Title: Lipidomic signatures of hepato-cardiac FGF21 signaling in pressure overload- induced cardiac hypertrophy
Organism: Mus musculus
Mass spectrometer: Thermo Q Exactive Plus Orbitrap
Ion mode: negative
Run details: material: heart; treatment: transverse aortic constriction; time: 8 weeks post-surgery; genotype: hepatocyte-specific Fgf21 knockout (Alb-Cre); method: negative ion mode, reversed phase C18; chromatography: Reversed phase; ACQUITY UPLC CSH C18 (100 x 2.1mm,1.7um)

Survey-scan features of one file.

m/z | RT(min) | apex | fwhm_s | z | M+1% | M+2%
369.000 | 14.57 | 6.4e4 | 37 | - | - | -
413.006 | 14.58 | 6.5e4 | 22 | - | - | -
1493.950 | 14.60 | 2.8e5 | 5 | 1 | 78 | 42
176.858 | 14.60 | 2.7e5 | 8 | - | - | -
247.824 | 14.60 | 7.1e4 | 53 | - | - | -
205.009 | 14.60 | 6.1e4 | 53 | - | - | -
746.615 | 14.61 | 1.1e5 | 15 | - | - | -
176.997 | 14.61 | 8.4e4 | 64 | - | - | -
525.019 | 14.61 | 6.3e4 | 43 | - | - | -
279.006 | 14.62 | 6.0e4 | 13 | - | - | -
335.014 | 14.64 | 6.4e4 | 35 | - | - | -
707.054 | 14.64 | 6.0e4 | 23 | - | - | -
771.480 | 14.65 | 1.3e5 | 5 | 2 | 93 | -
405.017 | 14.66 | 1.1e5 | 138 | - | - | -
212.997 | 14.66 | 9.0e4 | 5 | - | - | -
551.034 | 14.66 | 8.4e4 | 257 | - | - | -
483.009 | 14.66 | 7.8e4 | 37 | - | - | -
655.061 | 14.66 | 7.2e4 | 66 | - | - | -
353.005 | 14.66 | 6.8e4 | 25 | - | - | -
283.021 | 14.66 | 6.1e4 | 5 | - | - | -
561.037 | 14.67 | 9.0e4 | 37 | - | - | -
541.051 | 14.67 | 7.1e4 | 96 | - | - | -
447.028 | 14.68 | 8.2e4 | 132 | - | - | -
629.025 | 14.68 | 7.1e4 | 52 | - | - | -
493.050 | 14.68 | 6.6e4 | 30 | - | - | -
205.098 | 14.68 | 6.5e4 | 9 | - | - | -
209.092 | 14.68 | 5.9e4 | 14 | - | - | -
281.005 | 14.70 | 5.9e4 | 17 | - | - | -
179.856 | 14.71 | 3.8e5 | 8 | - | - | -
201.879 | 14.71 | 3.4e5 | 6 | - | - | -
161.912 | 14.71 | 2.9e5 | 5 | - | - | -
197.851 | 14.71 | 2.7e5 | 4 | - | - | -
1056.802 | 14.71 | 2.5e5 | 6 | 1 | 59 | -
209.880 | 14.71 | 2.4e5 | 6 | - | - | -
184.858 | 14.71 | 2.3e5 | 6 | - | - | -
203.877 | 14.71 | 2.0e5 | 6 | - | - | -
168.835 | 14.71 | 2.0e5 | 6 | - | - | -
213.846 | 14.71 | 1.4e5 | 6 | - | - | -
410.162 | 14.71 | 1.3e5 | 5 | - | - | -
239.868 | 14.71 | 1.3e5 | 6 | - | - | -
